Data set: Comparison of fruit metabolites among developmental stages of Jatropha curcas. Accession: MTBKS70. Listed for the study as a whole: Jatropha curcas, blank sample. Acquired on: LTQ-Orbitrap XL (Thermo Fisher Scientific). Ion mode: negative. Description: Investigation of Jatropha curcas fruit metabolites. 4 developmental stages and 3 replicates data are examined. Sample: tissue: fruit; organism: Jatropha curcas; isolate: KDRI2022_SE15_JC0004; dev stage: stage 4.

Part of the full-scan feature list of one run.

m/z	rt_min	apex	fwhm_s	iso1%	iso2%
439.003	7.77	1.6e5	48	-	-
423.025	7.77	8.2e4	39	-	-
610.988	7.77	7.3e4	29	-	-
460.994	7.80	1.2e5	47	-	-
306.995	7.80	8.4e4	55	-	-
500.133	7.82	1.1e5	50	-	-
454.975	7.85	1.5e5	30	-	-
133.017	7.88	2.9e5	22	14	-
455.103	7.88	1.8e5	20	-	-
607.171	7.91	1.5e5	24	-	-
133.019	7.93	1.8e5	8	-	-
777.191	7.96	1.1e5	24	44	-
114.998	8.02	9.4e4	35	-	-
337.040	8.05	4.1e5	26	11	-
216.975	8.08	2.0e5	28	-	-
199.071	8.08	7.4e4	62	-	-
374.996	8.10	4.7e5	21	11	-
473.150	8.10	1.6e5	19	-	-
359.022	8.10	7.8e4	17	-	-
1033.344	8.13	1.3e5	23	-	-
407.045	8.19	2.8e5	16	18	-
520.078	8.19	1.9e5	26	21	-
103.004	8.19	1.1e5	24	-	-
141.019	8.19	9.1e4	23	-	-
919.313	8.19	8.1e4	42	-	-
817.413	8.19	8.0e4	21	-	-
643.170	8.22	1.8e5	42	28	-
187.036	8.22	1.2e5	16	-	-
571.070	8.22	9.9e4	35	-	-
545.134	8.22	9.1e4	26	-	-
286.980	8.25	7.7e4	21	-	-
445.001	8.28	1.2e5	17	-	-
330.970	8.28	7.6e4	19	-	-
219.050	8.31	2.9e5	33	12	-
1179.430	8.31	2.0e5	38	-	-
1147.689	8.31	1.3e5	44	-	-
188.056	8.31	8.2e4	32	-	-
173.045	8.34	3.4e5	30	-	-
387.113	8.34	3.1e5	38	-	-
438.096	8.34	2.0e5	32	-	-
161.960	8.34	8.7e4	50	-	-
319.078	8.34	7.7e4	25	-	-
304.112	8.37	1.3e5	37	-	-
865.294	8.37	1.2e5	37	-	-
742.066	8.37	9.2e4	19	-	-
572.064	8.37	7.7e4	35	-	-
659.392	8.40	4.5e5	38	-	-
528.164	8.40	2.6e5	30	-	-
876.327	8.40	2.6e5	38	33	-
421.134	8.40	2.1e5	32	-	-
215.032	8.40	1.1e5	35	-	-
208.063	8.40	7.8e4	23	-	-
128.959	8.43	4.1e5	32	-	-
384.078	8.43	1.8e5	32	-	-
180.059	8.43	1.5e5	34	-	-
1319.647	8.43	1.2e5	35	57	74
302.923	8.43	9.5e4	32	-	-
112.985	8.43	7.7e4	23	-	-
145.014	8.46	3.0e5	30	-	-
399.024	8.46	1.6e5	33	-	-
432.062	8.46	1.6e5	30	-	-
522.153	8.46	8.9e4	23	-	-
1145.683	8.49	4.6e5	40	75	-
660.396	8.49	1.7e5	42	29	-
171.041	8.49	1.2e5	25	-	-
962.495	8.49	1.1e5	35	-	-
875.323	8.52	6.4e5	38	-	-
697.210	8.52	6.4e5	35	35	9
568.070	8.52	5.8e5	35	27	69
440.927	8.52	3.4e5	33	-	-
1178.426	8.52	3.1e5	37	-	-
438.930	8.52	2.8e5	25	16	-
131.035	8.52	1.1e5	62	-	-
1049.287	8.52	1.1e5	23	-	-
401.021	8.52	9.5e4	32	-	-
833.356	8.52	9.0e4	26	-	-
221.962	8.54	2.7e5	49	-	-
290.087	8.54	1.8e5	25	-	-
442.924	8.54	1.7e5	23	-	-
1448.786	8.54	1.5e5	37	83	54
322.122	8.54	1.1e5	42	-	-
482.158	8.54	1.0e5	16	-	-
529.167	8.54	9.4e4	30	-	-
313.113	8.54	7.7e4	16	-	-
362.996	8.57	2.2e5	17	-	-
145.050	8.57	8.1e4	23	-	-
274.980	8.60	2.2e5	16	-	-
578.083	8.60	1.5e5	16	21	-
318.970	8.60	9.4e4	17	-	-
254.114	8.60	8.1e4	17	-	-
363.032	8.60	7.7e4	9	-	-
899.249	8.66	9.9e4	19	34	-
257.175	8.72	8.8e4	48	-	-
436.965	8.72	8.4e4	30	-	-
650.983	8.75	2.3e5	38	22	-
407.003	8.77	4.2e5	37	-	-
423.000	8.77	2.1e5	37	15	-
615.024	8.77	1.0e5	30	-	-
615.035	8.77	7.4e4	28	-	-
191.014	8.80	2.4e5	12	-	-
806.417	8.80	2.0e5	50	-	-
533.134	8.80	1.9e5	47	-	-
435.957	8.80	1.8e5	40	-	-
191.006	8.83	1.3e5	32	-	-
103.040	8.83	1.1e5	22	-	-
1077.296	8.83	7.5e4	15	-	-
191.031	8.86	1.5e5	27	-	-
191.008	8.86	1.3e5	33	-	-
191.023	8.88	5.2e5	22	-	-
191.015	8.88	4.9e5	25	-	-
191.024	8.88	4.8e5	22	-	-
597.053	8.88	3.5e5	30	-	-
627.983	8.88	2.8e5	27	-	-
191.030	8.88	1.8e5	22	-	-
154.998	8.88	1.6e5	27	-	-
288.996	8.88	7.8e4	37	-	-
190.999	8.88	7.5e4	15	-	-
173.009	8.91	7.2e5	27	-	-
1023.350	8.91	1.9e5	37	-	-
599.030	8.94	3.0e5	30	23	-
191.026	8.94	2.6e5	23	-	-
997.440	8.94	1.5e5	32	54	-
191.034	8.94	1.1e5	25	-	-
481.022	8.94	8.2e4	32	-	-
422.005	8.97	3.6e5	42	-	-
191.011	8.97	2.5e5	27	-	-
191.033	8.97	1.5e5	17	-	-
191.005	8.97	1.3e5	13	-	-
288.986	8.99	3.1e5	42	-	-
191.028	8.99	2.6e5	10	-	-
191.012	8.99	2.3e5	28	-	-
191.009	8.99	2.2e5	20	-	-
628.991	8.99	1.7e5	32	-	-
130.998	8.99	8.5e4	18	-	-
190.994	8.99	7.6e4	20	-	-
191.057	8.99	7.3e4	20	-	-
194.027	9.02	8.7e4	22	-	-
636.985	9.05	7.5e4	33	-	-
635.009	9.08	9.4e4	38	-	-
191.003	9.08	8.3e4	25	-	-
1022.347	9.10	5.2e5	40	-	-
805.413	9.10	4.8e5	52	-	-
147.030	9.10	4.7e5	38	6	-
191.011	9.10	1.7e5	12	-	-
191.038	9.10	7.9e4	30	-	-
199.071	9.10	7.7e4	15	-	-
405.027	9.13	6.9e5	42	12	-
577.642	9.13	7.5e4	19	-	-
436.965	9.16	7.5e4	19	-	-
234.983	9.19	8.5e4	57	-	-
191.055	9.24	1.0e5	51	-	-
274.980	9.30	2.2e5	27	-	-
188.056	9.30	1.6e5	12	-	-
191.016	9.36	7.6e4	10	-	-
160.061	9.39	1.8e5	26	-	-
438.096	9.39	1.1e5	26	-	-
259.006	9.39	7.4e4	26	-	-
438.930	9.41	2.8e5	22	20	-
442.924	9.41	1.9e5	22	-	-
1147.689	9.41	1.4e5	26	25	-
399.024	9.41	9.6e4	21	-	-
833.356	9.41	8.0e4	16	-	-
875.323	9.44	7.4e5	24	36	11
697.209	9.44	6.5e5	22	-	-
568.070	9.44	6.3e5	21	-	-
1320.648	9.44	8.7e4	21	97	-
350.097	9.47	1.7e5	24	-	-
304.112	9.47	1.5e5	24	-	-
432.062	9.47	1.3e5	19	22	-
578.083	9.47	1.3e5	29	-	-
1449.789	9.47	1.3e5	19	-	-
865.294	9.47	9.3e4	21	-	-
659.392	9.50	5.1e5	27	34	7
1145.683	9.50	5.0e5	26	69	-
384.078	9.50	1.8e5	22	-	-
264.967	9.53	5.8e5	36	-	-
570.067	9.53	3.6e5	22	33	19
128.959	9.53	3.2e5	22	-	-
471.134	9.53	2.2e5	9	15	-
528.164	9.53	1.8e5	19	27	-
219.050	9.53	1.6e5	22	-	-
1319.646	9.53	1.2e5	19	-	-
962.495	9.53	1.1e5	17	-	-
322.122	9.53	9.6e4	21	-	-
605.191	9.56	5.7e5	9	27	-
440.927	9.56	4.1e5	21	17	-
1178.426	9.56	2.7e5	22	59	-
698.213	9.56	2.1e5	22	-	-
387.113	9.56	1.9e5	26	-	-
569.073	9.56	1.6e5	22	-	-
1448.786	9.56	1.3e5	22	-	-
204.087	9.56	1.2e5	19	-	-
797.218	9.56	1.1e5	14	-	-
161.960	9.56	9.2e4	22	-	-
215.032	9.56	7.8e4	26	-	-
346.055	9.59	4.3e5	5	-	-
619.170	9.59	2.8e5	5	-	-
529.103	9.59	1.7e5	10	-	-
1049.286	9.59	9.4e4	26	44	-
313.113	9.62	4.3e5	7	-	-
